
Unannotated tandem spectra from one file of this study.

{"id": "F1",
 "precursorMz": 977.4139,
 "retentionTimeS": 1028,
 "mz_array": [435.137, 516.163, 787.361, 814.315, 815.358, 816.362, 868.273, 869.276, 949.414, 950.424, 977.413],
 "intensity_array": [5, 6, 6, 8, 31, 15, 10, 6, 13, 8, 1000]}
